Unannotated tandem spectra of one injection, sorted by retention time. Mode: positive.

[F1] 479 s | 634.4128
87.0487	1
103.0444	3
117.0960	4
175.1381	2
233.1805	2
375.2010	2
389.2567	2
433.2428	2
491.2858	2
549.3276	2
605.4074	2
605.9099	2
607.3712	2
634.4118	100

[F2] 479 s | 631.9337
103.0445	41
117.0959	100
175.1383	84
233.1785	68
375.2018	50
389.2538	30
433.2417	56
491.2829	41
549.3289	32
605.4091	52
605.9022	39
606.4081	30
607.3746	32
628.4134	33

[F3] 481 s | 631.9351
103.0443	62
117.0953	100
161.0857	38
175.1382	62
331.2110	42
433.2465	51
447.2972	36
491.2872	46
549.3303	53
605.4114	42
607.3696	38
628.4232	56
628.9265	36
629.4204	37

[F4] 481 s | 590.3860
117.0956	11
125.0993	3
131.0740	9
175.1389	4
277.2202	4
447.2998	3
525.3516	3
533.0247	3
554.3745	45
554.8762	30
555.3687	7
587.4421	3
588.8839	3
590.3846	100

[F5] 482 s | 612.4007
117.0952	4
157.1263	2
175.1391	3
279.2388	3
389.2177	2
389.2519	2
447.2568	1
487.3242	1
505.3076	2
552.7049	1
563.3492	2
583.4021	4
583.8926	3
612.3982	100

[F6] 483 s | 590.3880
99.0843	3
107.0902	3
117.0951	8
131.0746	7
175.1392	4
255.1557	3
389.2520	4
533.0143	4
554.3732	41
554.8717	30
555.3749	7
588.3464	3
590.3860	100

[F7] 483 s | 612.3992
117.0934	1
157.1263	1
175.1371	3
279.2354	1
313.2007	1
331.2129	2
389.2195	2
447.2609	3
505.3012	2
563.3393	2
583.3951	4
583.8970	2
584.3978	1
612.3975	100

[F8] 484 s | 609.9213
117.0954	92
175.1369	100
331.1731	44
389.2227	45
447.2673	65
505.2980	54
563.3378	51
583.3909	90
583.8939	98
606.7231	39
606.9080	32
607.0612	36
607.3477	31
607.4185	31

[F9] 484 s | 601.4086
117.0592	10
117.0970	10
175.1383	14
319.1972	15
325.2155	17
337.2069	100
338.2110	19
355.2200	13
389.2198	10
447.2552	11
505.2997	13
563.3416	10
599.3903	10
599.4307	8

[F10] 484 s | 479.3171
95.0931	4
133.1075	5
135.1213	8
165.0939	41
166.1006	5
177.0957	7
191.1105	7
205.1256	9
253.1263	6
397.3073	5
441.3364	5
477.2969	32
477.3430	6
479.3184	100

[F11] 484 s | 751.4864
87.0490	4
103.0431	3
117.0955	8
157.1256	3
175.1373	7
186.1287	3
233.1784	4
313.2037	4
389.2486	2
435.2239	3
609.3471	2
667.3893	3
725.4283	3
751.4840	100

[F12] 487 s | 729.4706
117.0954	7
157.1090	3
175.1372	6
186.1275	2
233.1796	3
313.1999	2
333.1570	2
389.2563	3
447.2916	2
449.2411	2
565.3206	2
623.3630	3
681.4081	2
729.4711	100

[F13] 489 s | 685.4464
103.0433	2
117.0949	4
157.1087	2
175.1367	3
186.1288	2
233.1779	2
361.1832	2
389.2548	2
419.2287	2
447.2955	2
477.2690	2
593.3525	2
651.3893	2
685.4456	100

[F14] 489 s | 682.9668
103.0440	45
117.0953	100
157.1072	29
157.1283	37
175.1372	63
186.1282	33
233.1793	39
313.2010	27
389.2521	34
477.2661	28
535.3091	28
593.3540	39
651.3914	33
656.4417	28

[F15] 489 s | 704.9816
103.0447	54
117.0959	100
131.0748	30
157.1077	35
175.1372	69
186.1278	39
233.1778	37
313.2034	30
389.2542	37
447.2908	30
579.3339	45
678.4572	31
701.4735	85
701.9689	36

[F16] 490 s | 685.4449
103.0426	2
117.0956	5
157.1097	2
175.1368	4
186.1287	2
233.1792	2
313.2028	2
389.2530	2
419.2232	2
447.2951	2
535.3133	2
593.3519	3
651.3932	2
685.4449	100

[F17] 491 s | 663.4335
103.0446	2
117.0961	5
157.1089	2
157.1262	2
175.1368	4
186.1283	2
233.1770	2
375.2018	2
389.2583	2
433.2449	2
491.2827	2
549.3289	2
661.4603	2
663.4319	100

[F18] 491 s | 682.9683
87.0494	45
99.0854	42
117.0961	100
157.1087	39
175.1382	94
233.1790	42
389.2562	50
447.2956	36
477.2682	41
593.3531	50
651.3934	42
656.4460	53
679.4584	69
679.9636	38

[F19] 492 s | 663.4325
103.0441	2
117.0956	5
175.1370	3
233.1787	2
331.2127	2
375.2010	2
389.2514	2
433.2441	2
491.2870	2
549.3232	2
607.3658	2
634.9341	2
661.4727	2
663.4322	100

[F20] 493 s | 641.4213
117.0597	2
117.0952	7
175.1375	5
313.2026	2
389.2521	2
447.2543	2
505.3219	2
563.3387	2
581.3834	4
581.7166	3
612.4163	4
612.9114	3
621.3925	2
641.4200	100

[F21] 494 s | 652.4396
99.0847	33
103.0438	57
117.0955	64
175.1382	65
433.2393	41
491.2860	38
549.3224	42
596.0577	42
607.3650	43
619.4061	41
648.9089	59
649.4125	100
650.0839	79
650.4105	85

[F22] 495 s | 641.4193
99.0846	2
117.0948	4
175.1371	5
233.1805	2
313.2034	2
331.2108	2
389.2166	3
447.2560	3
505.2978	3
563.3438	2
612.4230	4
612.9113	3
621.3779	2
641.4197	100

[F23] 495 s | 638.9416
117.0588	46
117.0942	74
157.1260	41
175.1371	100
186.1269	40
389.2146	61
389.2488	47
447.2610	38
447.2976	38
505.2970	52
612.4128	75
612.9101	40
621.3756	38
635.7295	38

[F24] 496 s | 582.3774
117.0961	11
157.1179	5
175.1379	12
233.1776	8
255.1594	7
313.2063	10
331.2123	5
389.2542	7
447.2990	8
505.3397	8
563.3793	8
579.3469	6
580.3438	5
582.3794	100

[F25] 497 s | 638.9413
117.0593	35
117.0960	100
175.1377	83
313.1980	35
389.2181	54
389.2526	42
581.2407	72
612.4149	77
612.9188	68
613.4172	37
635.4236	79
635.7344	36
635.9333	37
637.3039	34

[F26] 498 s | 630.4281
99.0840	39
117.0593	80
117.0946	93
157.1272	54
175.1354	63
389.2187	74
390.2140	38
447.2588	75
448.2573	41
505.2959	100
563.3381	95
627.4078	75
627.4525	40
630.4220	50

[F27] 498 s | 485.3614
483.3828	11
485.3628	100

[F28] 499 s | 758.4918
117.0958	8
157.1247	2
158.0806	2
175.1369	5
186.1281	4
233.1782	4
313.2017	3
389.2525	3
447.2968	2
449.2341	2
623.3618	3
681.4066	2
739.4457	3
758.4922	100

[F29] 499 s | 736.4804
117.0947	5
157.1065	2
175.1358	5
186.1279	4
233.1784	3
313.2000	2
331.2120	2
389.2495	3
447.2956	2
463.2532	2
521.2975	2
637.3799	2
695.4157	4
736.4794	100

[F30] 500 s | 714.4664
103.0432	2
117.0962	6
175.1380	3
186.1278	2
233.1797	2
361.1892	2
389.2551	3
419.2277	2
447.2953	2
535.3107	2
593.3525	2
651.3955	3
709.4357	2
714.4659	100

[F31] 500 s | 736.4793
117.0952	5
157.1086	2
175.1375	5
215.1504	2
233.1768	3
313.2009	2
347.1712	2
389.2541	3
405.2094	2
447.2942	2
521.2924	2
637.3795	3
695.4145	3
736.4804	100

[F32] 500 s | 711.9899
99.0838	26
117.0952	100
147.0686	23
157.1260	38
175.1362	69
186.1270	32
233.1793	35
361.1850	29
389.2528	38
419.2290	34
447.2984	25
477.2686	23
593.3545	30
709.4336	34

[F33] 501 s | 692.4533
115.0797	2
117.0948	5
157.1077	2
175.1378	5
233.1770	2
313.2021	2
375.2032	2
389.2520	3
433.2435	2
491.2841	2
663.4442	2
665.4087	2
689.4469	2
692.4526	100

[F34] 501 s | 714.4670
103.0423	2
117.0953	7
157.1082	2
175.1382	4
186.1285	3
361.1853	2
389.2532	3
419.2292	2
447.2931	2
535.3104	2
593.3532	2
651.3942	3
709.4346	3
714.4673	100

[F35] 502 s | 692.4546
103.0432	3
117.0949	3
157.1086	2
157.1264	3
175.1375	4
186.1264	2
233.1790	2
375.2018	2
389.2512	2
447.2948	2
491.2829	2
549.3250	2
665.4102	2
692.4541	100

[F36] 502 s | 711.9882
103.0440	58
117.0957	100
157.1089	41
157.1272	34
175.1377	52
233.1784	46
389.2534	34
419.2272	35
447.2931	37
477.2681	43
708.4833	45
708.7924	41
709.1288	35
709.4440	43

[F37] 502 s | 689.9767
103.0442	50
117.0956	100
157.1076	32
157.1269	32
175.1382	78
186.1290	31
233.1778	42
375.2008	32
433.2426	41
447.2931	36
491.2851	42
549.3269	32
663.4470	31
665.4142	35

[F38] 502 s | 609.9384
87.0495	28
117.0962	100
133.0902	28
157.1234	29
175.1380	77
233.1815	41
331.2122	30
389.2553	80
447.2984	65
505.3376	47
563.3768	40
606.3857	54
606.7172	74
607.0498	29

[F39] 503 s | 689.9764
103.0433	44
117.0954	100
175.1370	69
186.1281	26
233.1788	48
375.2000	33
389.2538	39
433.2428	51
491.2870	30
505.3338	26
549.3217	30
607.3705	28
663.4502	28
665.4159	36

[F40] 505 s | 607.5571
95.0899	10
117.0950	14
135.1212	14
149.1371	10
189.1678	18
203.1837	12
205.1991	13
257.2299	12
285.2649	11
369.3552	100
370.3598	30
389.2542	13
447.2925	11
606.0528	21

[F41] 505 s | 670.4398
115.0794	2
117.0588	2
117.0961	7
157.1296	2
175.1381	5
233.1773	2
389.2519	3
447.2609	2
447.2924	3
505.2971	2
563.3829	2
621.3907	2
641.4330	2
670.4406	100

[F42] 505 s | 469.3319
187.0406	100
188.0457	5
205.0490	9
466.5353	10
467.5347	6
469.3372	17

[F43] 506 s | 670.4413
99.0847	2
117.0595	3
117.0947	5
175.1374	4
313.2013	2
389.2196	3
447.2694	3
505.2984	2
505.3303	2
563.3464	2
621.3856	3
641.4357	4
641.9393	2
670.4397	100

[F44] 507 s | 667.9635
99.0859	22
117.0959	46
175.1359	48
389.2177	30
389.2534	34
447.2585	27
447.2879	27
505.3067	30
641.4385	35
664.4377	34
664.7654	100
665.0999	86
665.4346	71
665.7725	26

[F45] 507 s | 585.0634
89.0657	43
117.0957	100
133.0909	33
175.1389	58
233.1789	37
255.1620	33
313.1987	48
389.2545	90
437.2440	66
447.2984	55
505.3334	41
553.3199	69
578.3755	33
583.3821	53

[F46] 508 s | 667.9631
117.0954	47
175.1367	45
389.2155	22
447.2631	22
447.2935	21
563.3426	20
641.4364	39
641.9378	33
664.4501	30
664.7660	86
664.9493	20
665.0986	100
665.4378	71
665.7670	29

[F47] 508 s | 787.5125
115.0807	3
117.0953	7
157.1086	3
157.1260	3
158.0784	3
175.1373	6
186.1288	3
389.2527	4
447.2933	3
449.2393	3
623.3678	4
681.4033	2
739.4441	3
787.5134	100

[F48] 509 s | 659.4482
99.0860	69
115.0823	58
117.0578	63
117.0961	97
133.0911	38
157.1290	43
175.1371	100
389.2166	73
389.2556	60
447.2600	53
505.3141	69
563.3399	65
621.3896	63
656.4224	55

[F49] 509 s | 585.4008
117.0963	84
175.1389	77
233.1795	52
371.2430	47
389.2559	86
390.2595	47
404.2396	36
447.2941	100
505.3452	55
520.3214	40
553.3210	42
563.3711	32
582.3882	35
582.7047	51

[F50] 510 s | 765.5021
103.0434	3
117.0955	8
157.1090	2
157.1258	2
175.1373	6
186.1295	3
233.1779	2
389.2552	4
447.2981	3
505.3358	3
579.3320	2
695.4122	2
753.4669	3
765.5004	100

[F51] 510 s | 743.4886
103.0433	2
117.0961	6
157.1076	2
175.1370	6
186.1304	2
233.1794	3
389.2544	3
419.2283	3
447.2953	3
505.3356	2
593.3506	3
651.3920	4
709.4380	2
743.4882	100

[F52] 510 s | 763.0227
99.0856	26
103.0443	36
117.0952	100
157.1266	26
175.1365	87
186.1292	24
233.1778	35
389.2545	32
447.2972	36
505.3396	25
637.3777	31
695.4212	35
753.4644	32
759.5058	41

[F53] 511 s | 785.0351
99.0846	19
103.0443	19
115.0795	25
117.0957	71
157.1079	21
175.1378	56
186.1287	27
233.1796	31
313.2051	16
447.2948	20
781.0259	41
781.5297	100
782.0261	44
782.5223	20

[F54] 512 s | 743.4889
117.0961	6
157.1072	3
157.1267	3
175.1371	5
186.1278	3
233.1795	3
389.2547	3
419.2280	3
477.2673	3
535.3120	3
593.3534	2
651.3943	3
709.4338	3
743.4872	100

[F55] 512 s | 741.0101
99.0848	34
115.0797	34
117.0955	73
157.1071	35
175.1379	100
186.1280	30
233.1792	57
389.2538	30
447.2948	43
535.3127	33
593.3514	31
651.3943	31
709.4337	32
737.4888	37

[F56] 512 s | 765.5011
117.0948	8
157.1080	3
157.1255	2
175.1368	5
186.1277	3
233.1809	3
389.2522	3
447.2957	3
521.2947	3
579.3402	3
637.3768	3
695.4227	3
753.4637	4
765.5004	100

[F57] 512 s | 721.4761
117.0955	6
157.1082	3
175.1379	4
233.1793	2
389.2508	3
433.2481	2
447.2950	3
491.2856	3
505.3392	2
607.3658	2
665.4160	2
718.1311	2
718.4533	4
721.4745	100

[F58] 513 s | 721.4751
103.0429	3
117.0952	6
175.1374	5
186.1272	2
233.1801	2
375.1998	2
389.2529	2
433.2433	3
447.2945	2
491.2866	3
549.3276	2
607.3677	3
665.4092	3
721.4750	100

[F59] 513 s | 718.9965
103.0441	45
117.0955	100
157.1079	37
157.1257	34
175.1377	70
186.1276	34
233.1783	52
375.2047	37
389.2530	45
433.2450	32
447.2935	42
491.2821	32
607.3715	32
665.4132	47

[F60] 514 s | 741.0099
99.0852	38
103.0438	34
115.0788	29
117.0963	100
175.1369	60
186.1308	31
233.1788	35
313.2006	24
389.2546	26
419.2279	28
447.2947	47
651.3904	30
737.4963	68
738.0041	25

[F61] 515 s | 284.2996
88.0811	11
95.0928	4
100.0794	3
102.0976	5
284.2988	100

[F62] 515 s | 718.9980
99.0851	36
103.0426	35
117.0960	100
175.1367	73
233.1796	38
375.2059	23
389.2519	28
433.2418	35
447.2929	27
491.2832	24
607.3616	23
665.4089	27
715.4835	43
715.9814	24

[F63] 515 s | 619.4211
99.0856	47
115.0810	42
117.0960	81
133.0903	39
157.1081	42
175.1371	67
313.2021	43
389.2553	100
447.2968	61
481.2588	41
505.3418	69
539.3037	45
563.3823	45
597.3493	50

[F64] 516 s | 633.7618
117.0951	100
157.1254	23
175.1364	50
233.1788	40
313.2008	46
331.2168	28
389.2553	66
390.2550	26
447.2951	93
505.3363	66
506.3107	24
563.3784	45
621.4207	47
630.4088	21

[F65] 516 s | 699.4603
99.0852	3
117.0602	2
117.0953	6
157.1273	3
175.1385	5
233.1773	2
389.2182	2
389.2546	2
447.2617	3
621.3807	3
639.4258	2
670.4555	3
679.4285	3
699.4612	100

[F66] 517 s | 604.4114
117.0954	99
133.0908	48
175.1377	85
177.1155	52
313.2014	52
369.3509	81
385.3473	50
389.2544	100
433.2675	43
437.2396	48
447.2939	84
505.3321	73
563.3849	56
601.3947	44

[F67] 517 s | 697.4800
99.0858	49
117.0952	100
133.0908	46
157.1093	44
175.1364	92
233.1765	72
389.2206	54
389.2542	62
447.2664	79
563.3421	41
621.3858	46
670.4584	73
670.9626	48
679.4313	41

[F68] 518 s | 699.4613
99.0850	2
117.0597	3
117.0956	6
175.1382	4
313.1993	2
389.2500	3
447.2563	2
447.2973	3
505.3039	2
563.3425	3
621.3802	2
670.4587	3
679.4261	2
699.4601	100

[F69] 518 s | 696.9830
99.0847	39
117.0583	49
117.0957	100
133.0909	42
175.1362	72
186.1274	38
233.1779	67
389.2184	50
389.2524	46
447.2559	48
447.2915	55
621.3913	51
670.4611	48
679.4248	52

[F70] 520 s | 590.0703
117.0952	100
175.1390	43
177.1152	31
255.1598	31
313.2021	40
331.2092	43
371.2436	31
389.2525	66
393.2083	52
447.2947	94
451.2531	33
505.3366	80
509.2961	37
567.3362	58

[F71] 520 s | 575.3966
117.0965	96
133.0912	29
157.1073	26
175.1361	64
177.1180	26
313.2033	47
331.2084	34
349.1845	42
371.2424	44
389.2539	93
447.2903	100
505.3260	48
523.3140	37
572.0361	33

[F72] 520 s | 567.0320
115.0800	5
117.0944	11
133.0911	6
175.1387	10
313.2024	12
319.1366	5
331.2126	7
371.2448	7
389.2510	16
432.2632	5
447.2984	15
505.3346	9
563.3749	8
567.0311	100

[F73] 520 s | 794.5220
99.0853	3
115.0800	3
117.0959	8
175.1376	5
186.1282	4
233.1789	4
389.2538	4
405.2094	3
447.2917	3
521.2961	3
637.3812	4
695.4121	3
753.4626	5
794.5223	100

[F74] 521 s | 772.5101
115.0804	3
117.0951	6
157.1085	3
175.1367	6
186.1285	2
233.1775	4
389.2524	4
447.2956	4
477.2687	3
505.3367	2
593.3497	3
651.3941	2
709.4305	2
772.5086	100

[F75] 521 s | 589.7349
117.0959	100
133.0891	43
175.1376	60
313.2027	40
371.2378	33
389.2529	85
447.2949	50
451.2535	38
505.3401	60
509.2930	43
563.3770	47
567.3389	46
586.3697	33
587.0425	57

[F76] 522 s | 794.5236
117.0960	6
157.1079	3
157.1275	3
175.1380	6
186.1279	4
233.1782	4
389.2527	4
447.2941	3
463.2566	3
505.3362	3
521.2928	3
695.4257	3
753.4613	3
794.5223	100

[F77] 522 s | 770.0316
103.0428	36
115.0791	33
117.0952	100
157.1237	41
175.1366	74
186.1278	51
233.1790	30
389.2505	42
419.2271	37
447.2953	39
535.3105	30
651.3941	32
709.4346	37
767.4797	42

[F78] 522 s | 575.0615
117.0949	58
175.1367	47
233.1796	21
313.1988	29
331.2104	34
349.1868	52
389.2486	73
407.2265	25
447.2944	100
465.2628	21
505.3284	61
563.3730	30
572.0376	33
573.3636	20

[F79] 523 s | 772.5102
117.0951	7
157.1093	3
157.1263	3
175.1373	6
186.1286	3
233.1787	3
389.2554	4
419.2256	3
447.2910	3
505.3362	3
651.3965	3
709.4343	3
767.4780	4
772.5082	100

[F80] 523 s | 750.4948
117.0952	6
157.1077	3
175.1366	5
233.1795	3
375.2038	3
389.2568	3
447.2975	4
665.4072	3
723.4566	3
747.4864	8
747.8174	11
748.1559	7
748.4880	3
750.4951	100

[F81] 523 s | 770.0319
99.0850	30
117.0951	100
157.1260	29
175.1378	61
186.1279	33
233.1790	45
389.2543	32
477.2692	27
535.3134	28
563.3800	27
651.3933	29
709.4410	36
766.5233	31
767.4831	39

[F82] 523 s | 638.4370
87.0490	43
89.0653	39
117.0959	100
133.0903	73
175.1369	38
233.1789	62
389.2481	61
447.2932	80
505.3405	61
563.3765	51
580.7252	38
635.0717	38
635.4088	88
635.7393	46

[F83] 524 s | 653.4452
87.0489	31
115.0807	27
117.0959	100
133.0912	52
175.1366	37
233.1788	39
389.2526	32
447.2932	56
477.2989	26
505.3373	43
563.3763	29
595.3986	27
641.3712	24
651.4156	27

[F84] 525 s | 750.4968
103.0441	3
117.0958	7
157.1087	4
157.1274	4
175.1374	6
389.2546	4
447.2983	4
549.3284	3
665.4096	4
747.4849	10
747.8220	10
748.1584	8
748.4877	4
750.4968	100

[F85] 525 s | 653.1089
115.0795	35
117.0957	100
133.0920	42
175.1347	43
233.1774	28
313.2027	35
371.2477	27
389.2527	44
447.2986	48
505.3359	34
563.3812	39
564.3697	25
583.3293	26
649.7549	27

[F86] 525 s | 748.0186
115.0802	27
117.0946	59
157.1262	29
175.1367	59
233.1784	24
389.2542	23
433.2404	23
491.2860	26
607.3724	24
665.4127	26
744.8471	48
745.1838	100
745.5194	65
745.8499	31

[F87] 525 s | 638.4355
99.0849	28
117.0960	100
133.0893	41
144.0819	25
157.1289	25
175.1383	59
233.1779	36
313.2029	32
331.2121	30
389.2573	53
447.2949	71
484.2990	26
505.3346	48
635.4128	40

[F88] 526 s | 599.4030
117.0956	38
157.1266	21
175.1393	24
313.2052	23
331.2128	21
363.1662	21
389.2561	49
447.2971	34
512.3097	22
595.3296	23
596.0601	73
596.3947	100
596.7274	39
597.0581	32

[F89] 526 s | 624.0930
87.0485	50
99.0849	46
117.0954	70
133.0898	40
175.1380	81
313.2009	45
371.2406	41
389.2513	52
447.2980	86
505.3339	74
563.3779	48
621.0685	50
621.4102	69
622.0309	100

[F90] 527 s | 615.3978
115.0792	7
117.0959	20
175.1363	12
177.1147	8
313.2018	10
331.2111	7
389.2535	15
407.1910	8
447.2918	16
505.3050	7
505.3385	10
563.3766	8
612.0759	7
615.3952	100

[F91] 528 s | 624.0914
117.0961	94
133.0915	58
175.1362	78
233.1791	42
313.2032	55
331.2127	66
371.2448	42
389.2540	99
447.2972	100
505.3363	75
563.3801	56
611.3737	43
621.4143	67
622.0309	84

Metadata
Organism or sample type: Mus musculus
Mass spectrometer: impact
This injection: latitude and longitude as deposited: 32.84 N, 117.26 W; material: feces; infection phase: post; time: day 21 post-infection; method: LC-MS C18 positive ESI, maXis Impact; extract: 50% methanol; treatment: uninfected control; health: healthy
MassIVE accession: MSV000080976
